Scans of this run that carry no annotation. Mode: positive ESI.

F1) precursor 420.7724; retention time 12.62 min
163.019 349
165.038 240
170.998 222
174.993 217
179.054 225
184.078 282
185.010 301
189.009 214
226.945 224
237.999 209
335.174 999
337.189 942
338.191 256
339.203 668
340.213 297
353.184 395
355.201 833
356.206 360
357.214 767
358.216 399
375.226 786
376.231 313

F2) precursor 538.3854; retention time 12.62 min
184.075 288
237.997 152
240.098 150
256.003 165
335.172 245
336.805 145
337.187 416
338.194 196
347.198 148
355.202 734
381.805 165
388.266 150
388.768 159
408.794 247
419.266 181
426.808 218
475.117 242
478.338 834
479.345 158
493.124 369
504.354 183
538.385 999

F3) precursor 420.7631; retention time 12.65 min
125.000 213
151.018 148
163.015 275
164.023 139
165.035 193
174.990 255
181.024 169
184.073 351
189.006 152
256.001 198
333.152 293
335.165 999
336.179 146
337.181 486
338.183 194
339.198 442
353.178 203
355.192 826
356.197 145
357.207 711
358.212 185
375.218 413

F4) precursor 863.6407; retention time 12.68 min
111.117 23
114.103 19
126.134 27
184.075 33
195.218 27
204.087 22
256.005 28
283.992 23
478.329 20
487.069 21
499.208 20
504.334 21
505.355 27
540.839 21
577.510 29
615.821 20
711.014 22
799.921 19
814.511 21
860.506 35
861.853 21
863.640 999

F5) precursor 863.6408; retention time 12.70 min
149.128 21
157.086 22
169.199 23
184.071 27
232.907 20
332.319 23
341.146 21
359.196 21
467.232 22
469.715 21
478.325 27
479.329 28
493.575 25
504.343 37
505.354 31
522.520 21
594.250 28
674.566 22
697.037 21
729.401 21
729.729 23
863.640 999

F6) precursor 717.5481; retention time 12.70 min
93.072 67
99.080 74
125.004 72
184.073 757
185.075 109
193.846 73
265.266 76
320.166 67
329.176 90
331.140 69
337.177 72
339.288 401
378.289 89
428.403 76
478.327 71
504.347 127
505.337 67
506.290 70
520.514 81
577.505 69
603.534 67
717.548 999

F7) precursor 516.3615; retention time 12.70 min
169.200 114
177.114 132
189.876 114
218.869 141
235.868 141
253.886 107
256.889 195
256.912 112
269.925 110
288.949 109
307.139 148
308.806 123
319.789 157
333.999 115
346.009 120
385.188 117
414.699 115
429.087 139
432.796 135
435.808 115
447.054 114
516.364 999

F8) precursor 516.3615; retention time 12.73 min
178.984 161
188.874 170
189.049 177
200.866 161
215.047 161
220.867 219
253.877 273
254.887 194
256.008 170
264.270 304
289.953 192
301.950 210
322.025 188
329.992 172
332.004 183
348.131 185
353.803 165
354.234 179
383.073 161
412.078 219
502.331 250
516.363 999

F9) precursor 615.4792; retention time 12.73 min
132.005 47
135.115 49
138.098 50
184.074 51
335.163 61
337.180 67
355.190 67
377.904 54
389.966 51
395.762 49
403.239 62
407.826 52
445.039 48
476.011 65
478.328 69
484.760 52
504.331 59
505.338 48
540.011 85
544.325 48
613.444 52
615.478 999

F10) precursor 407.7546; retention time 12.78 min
125.000 481
159.972 275
163.015 999
165.032 283
166.062 259
181.027 275
183.013 212
184.072 365
220.053 216
250.056 216
256.004 250
283.264 238
299.125 223
329.177 272
331.133 286
333.149 293
335.166 799
337.181 331
338.188 436
353.179 555
355.192 958
356.191 211

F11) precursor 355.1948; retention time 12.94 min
115.962 230
116.972 496
121.098 213
125.001 649
135.121 244
141.962 258
170.993 237
184.075 716
189.020 210
189.160 206
200.026 230
200.203 210
206.039 223
225.999 220
228.234 293
230.140 262
254.137 244
264.270 342
284.294 999
285.300 489
294.212 213
310.813 227

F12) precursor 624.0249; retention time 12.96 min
289.941 15
291.934 12
331.948 23
351.956 18
353.950 11
391.972 11
393.965 34
395.961 12
413.970 26
415.967 20
455.982 33
457.975 12
475.988 33
477.983 56
539.999 114
541.001 17
558.009 55
559.018 11
622.022 999
624.025 35

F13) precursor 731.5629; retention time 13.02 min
116.071 30
124.997 71
143.119 32
146.978 31
184.073 999
184.788 32
185.079 72
264.268 36
282.996 33
335.165 42
337.177 33
339.288 151
340.297 46
341.287 53
355.195 55
390.278 54
453.182 33
487.548 32
502.342 38
530.342 37
604.552 49
731.564 270

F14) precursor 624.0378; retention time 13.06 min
331.955 13
351.961 22
373.967 12
393.973 28
395.966 11
413.978 28
415.974 27
455.990 21
457.984 14
475.996 23
477.992 57
540.010 134
541.013 20
558.020 55
622.034 999
624.037 32

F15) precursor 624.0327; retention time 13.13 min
269.937 14
290.926 12
331.953 30
351.961 18
393.970 34
413.975 18
415.971 30
455.987 26
457.977 17
475.992 42
477.987 47
540.004 130
541.008 17
558.017 46
622.029 999
624.031 27

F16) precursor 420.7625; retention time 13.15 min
124.999 409
126.979 190
149.024 322
163.015 478
166.063 267
170.997 199
174.988 193
181.024 176
184.073 504
237.058 215
241.066 207
255.065 214
333.154 337
334.153 337
335.167 999
336.173 470
337.179 483
353.176 227
355.190 349
356.208 174
357.204 334
359.207 217

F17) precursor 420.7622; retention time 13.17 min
124.998 230
140.993 234
149.023 651
151.019 304
163.015 888
167.015 224
170.994 385
174.987 340
184.075 359
189.004 250
199.024 330
255.070 242
331.134 236
333.152 669
335.167 999
336.177 278
337.178 778
353.177 346
354.177 316
355.190 375
357.205 360
375.219 240

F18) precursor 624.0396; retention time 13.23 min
289.946 22
290.932 10
291.940 10
329.962 11
331.957 23
351.963 13
353.958 13
391.977 12
393.972 40
413.981 32
415.976 29
433.986 11
455.991 35
457.986 16
475.996 26
477.992 81
478.990 13
540.010 139
541.011 25
558.020 44
622.035 999
624.037 38

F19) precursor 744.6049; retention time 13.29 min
121.103 47
135.115 44
184.077 999
185.079 44
243.218 30
247.255 34
264.274 67
265.262 41
300.294 66
308.302 54
341.305 39
385.281 35
408.794 31
490.197 31
546.536 41
548.565 30
575.379 37
603.551 31
605.560 478
606.565 167
742.588 36
743.022 31

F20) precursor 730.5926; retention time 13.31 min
121.103 41
135.120 74
149.135 75
163.153 35
184.077 160
247.249 41
265.260 69
289.294 35
294.324 122
307.310 120
308.310 40
337.285 41
339.297 999
340.302 264
367.330 36
392.303 263
393.303 35
462.305 33
463.305 35
466.342 34
589.566 81
590.580 41

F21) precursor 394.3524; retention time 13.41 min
134.098 176
135.102 15
173.013 7
174.991 7
308.240 5
322.258 27
323.265 43
324.266 9
394.352 999

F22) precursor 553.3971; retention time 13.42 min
126.952 76
187.014 64
205.037 63
224.060 58
263.202 96
270.276 60
281.852 74
283.924 58
297.148 64
313.187 999
314.188 194
315.188 67
324.218 59
431.196 67
437.219 65
478.343 58
539.536 61
550.638 73
551.364 63
551.463 72
551.639 127
553.398 406

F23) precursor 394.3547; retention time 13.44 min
134.099 134
135.102 11
322.259 29
323.265 32
324.267 11
394.354 999

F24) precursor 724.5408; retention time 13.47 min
93.076 128
109.103 121
119.086 197
120.973 107
121.103 159
133.105 149
135.118 159
175.150 141
184.077 768
185.076 119
189.162 128
193.004 112
227.194 131
266.291 247
279.272 191
280.282 143
284.298 166
330.286 153
361.279 999
362.285 199
364.269 174
722.521 124

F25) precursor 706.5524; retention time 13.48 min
126.076 34
137.110 37
147.109 37
169.201 37
184.077 999
185.079 102
185.176 44
186.086 69
224.782 32
253.296 30
285.137 30
294.326 33
308.348 30
313.283 149
316.959 32
334.163 46
428.203 29
467.337 30
565.567 41
703.397 30
704.822 43
706.549 40

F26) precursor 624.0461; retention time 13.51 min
267.944 14
289.949 14
290.936 13
291.942 12
309.962 16
331.963 14
351.968 29
393.979 45
395.975 12
411.988 13
413.984 27
415.980 28
455.997 29
476.004 35
478.000 69
479.000 12
540.018 127
541.021 25
558.031 44
622.044 999
624.049 40

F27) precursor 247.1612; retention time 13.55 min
86.922 108
107.058 255
111.077 81
115.960 93
116.988 120
123.072 87
124.084 999
148.082 365
149.084 128
150.981 76
156.086 88
157.984 100
160.964 80
163.109 76
165.107 208
166.112 78
188.055 86
189.109 124
190.000 86
190.102 77
190.127 77
191.176 77

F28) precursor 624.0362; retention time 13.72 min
125.991 11
245.938 12
311.947 18
331.954 23
351.964 12
353.957 10
393.973 40
413.980 23
415.970 26
455.987 27
475.993 36
477.988 61
478.986 14
540.007 124
541.010 17
558.017 50
559.021 12
622.031 999
624.032 43

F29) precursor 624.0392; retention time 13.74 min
269.939 12
289.946 12
290.010 11
290.935 10
329.960 10
331.957 17
351.962 12
353.958 15
393.971 28
413.980 16
415.976 26
455.990 35
475.998 29
477.994 59
540.011 122
541.014 23
558.019 53
559.025 12
622.035 999
624.038 21

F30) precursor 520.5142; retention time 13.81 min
93.067 79
107.974 88
142.166 112
145.097 94
162.053 96
162.909 82
163.001 88
166.060 79
177.130 81
191.132 118
212.151 88
227.159 81
252.274 209
258.307 83
264.272 999
265.274 311
266.277 81
282.282 263
283.284 81
335.109 85
368.784 101
440.854 88

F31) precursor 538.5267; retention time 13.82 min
109.103 15
121.105 10
211.209 13
236.239 17
252.272 120
253.275 35
256.267 17
264.272 999
265.276 196
266.280 19
282.282 183
283.286 47
291.807 10
309.827 11
318.798 25
381.807 18
453.784 15
520.514 31
521.515 15
535.337 16

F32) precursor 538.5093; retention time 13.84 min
252.264 122
253.267 24
264.264 999
265.267 236
266.271 22
282.274 176
283.278 34
318.788 13
336.794 11
363.785 12
426.794 12
502.492 17
520.498 35
521.506 17

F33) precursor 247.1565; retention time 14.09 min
45.935 97
59.030 111
102.010 119
114.935 135
123.069 149
123.113 121
124.081 999
125.083 99
137.074 97
143.966 103
148.081 571
149.080 127
161.061 103
162.064 97
165.107 416
166.090 105
179.976 101
189.102 97
189.129 97
191.986 117
206.089 95
230.131 91

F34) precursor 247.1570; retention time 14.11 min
107.058 73
117.953 82
119.973 132
124.082 999
125.083 152
128.061 79
132.037 81
148.078 161
148.102 105
159.055 93
161.094 93
165.109 154
166.110 114
175.095 103
188.106 75
189.135 87
192.072 91
207.118 79
221.183 79
230.150 75
232.159 75
245.119 71

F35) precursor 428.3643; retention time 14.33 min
119.966 46
124.083 65
158.954 84
174.984 43
180.012 40
184.881 84
190.893 36
217.097 37
238.165 39
249.141 42
255.033 36
255.056 37
268.960 37
295.121 38
315.187 37
325.194 47
327.204 52
339.172 54
383.237 37
393.058 40
426.339 70
428.360 999

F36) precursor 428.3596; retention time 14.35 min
90.972 51
111.044 52
155.060 52
158.954 206
167.130 66
169.927 73
174.970 72
175.104 58
226.937 91
255.986 59
258.143 54
264.092 51
277.081 57
294.174 54
294.928 68
370.188 56
383.200 52
383.235 55
402.280 67
412.337 63
426.388 107
428.360 999

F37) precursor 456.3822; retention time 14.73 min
130.990 110
147.002 76
158.949 77
173.121 82
184.966 79
192.028 105
202.052 85
210.026 79
216.944 77
231.070 73
233.008 73
234.129 88
252.022 76
255.037 127
267.832 73
322.218 83
323.021 96
323.229 73
391.197 74
415.019 99
436.185 83
456.383 999

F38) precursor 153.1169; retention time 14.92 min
98.068 105
107.047 95
109.062 92
110.054 58
111.077 102
123.059 52
124.078 87
125.092 53
137.072 60
144.866 74
153.117 999

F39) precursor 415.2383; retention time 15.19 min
116.033 153
132.081 131
133.020 104
133.079 126
159.102 111
172.090 126
215.012 102
221.957 102
242.891 113
247.084 117
249.044 224
252.866 146
255.013 137
277.100 120
285.989 100
298.117 113
345.119 137
385.236 106
412.407 109
413.226 213
413.263 106
415.241 999

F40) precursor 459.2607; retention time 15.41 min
126.082 98
155.045 115
158.939 264
188.989 131
195.003 153
235.971 120
243.083 113
268.034 96
271.170 122
277.061 240
283.972 98
287.085 106
293.060 171
321.193 136
413.093 120
415.201 100
417.151 138
417.281 120
430.837 98
453.733 100
457.245 144
459.257 999

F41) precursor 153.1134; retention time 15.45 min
74.912 71
96.065 70
98.066 78
106.038 95
111.072 233
112.079 92
125.086 164
137.093 57
153.115 999

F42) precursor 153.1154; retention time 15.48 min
94.052 89
96.069 101
106.053 82
110.076 121
111.075 155
112.030 72
112.074 75
115.144 111
124.076 77
125.090 89
126.093 68
138.096 102
153.114 999

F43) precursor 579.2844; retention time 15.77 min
141.030 143
158.942 143
177.005 125
217.059 141
239.966 157
285.035 129
301.180 143
302.295 123
327.191 118
344.110 148
373.192 166
375.255 143
409.099 136
409.137 191
412.176 136
441.124 116
451.158 134
454.156 127
531.265 132
536.305 132
577.312 150
579.284 999

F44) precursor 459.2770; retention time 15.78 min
158.945 118
172.113 118
184.878 128
184.957 105
188.998 126
237.886 107
249.078 122
254.015 120
255.024 126
287.111 167
293.071 118
294.085 145
308.077 141
310.863 113
321.206 178
327.202 122
343.185 116
345.179 109
457.215 116
457.266 208
457.293 190
459.273 999

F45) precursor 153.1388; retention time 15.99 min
77.941 87
96.080 69
98.080 75
109.077 81
111.092 208
112.102 77
123.092 64
125.110 72
125.889 64
135.091 117
153.140 999

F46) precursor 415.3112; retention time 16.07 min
116.055 149
120.059 126
144.051 133
158.969 146
162.049 144
212.092 146
217.044 133
229.981 133
249.079 123
249.187 151
273.174 153
274.098 155
277.128 162
309.270 126
312.306 174
313.958 137
325.224 133
372.284 144
373.305 146
413.300 165
413.343 270
415.312 999

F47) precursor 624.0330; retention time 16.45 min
269.937 10
287.946 12
289.943 11
329.957 10
331.953 26
351.958 16
393.969 33
413.976 26
415.971 25
455.987 27
457.982 15
475.993 35
477.989 57
540.005 131
541.005 17
558.015 50
559.019 11
622.029 999
624.034 20

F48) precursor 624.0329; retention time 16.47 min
289.943 15
331.953 28
333.948 10
351.961 13
353.955 10
393.970 38
413.976 22
415.972 21
455.987 29
475.992 33
477.989 59
540.005 124
541.008 14
558.015 41
622.029 999
624.032 27

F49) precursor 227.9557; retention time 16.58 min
89.938 202
97.969 943
100.931 890
105.935 233
114.969 401
117.933 445
118.941 151
118.966 245
126.969 177
128.952 191
129.963 168
135.945 309
141.958 412
144.920 198
145.930 999
163.938 817
164.940 172
180.892 228
181.951 209
186.956 180
191.875 168
206.883 160

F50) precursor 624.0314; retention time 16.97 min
289.942 11
331.952 14
351.959 11
393.969 26
413.975 20
415.970 17
455.985 24
475.992 26
477.987 50
540.005 117
541.006 16
558.014 36
622.029 999
624.031 23

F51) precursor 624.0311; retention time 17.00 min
331.952 16
351.958 14
393.968 29
413.974 19
415.971 17
455.987 21
475.992 26
477.987 46
540.004 108
541.007 14
558.015 35
622.029 999
624.032 25

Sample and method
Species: Homo sapiens
Acquired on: maXis
Preparation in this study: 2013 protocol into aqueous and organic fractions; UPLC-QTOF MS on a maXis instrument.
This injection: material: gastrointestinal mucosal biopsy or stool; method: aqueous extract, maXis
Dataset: Human dataset
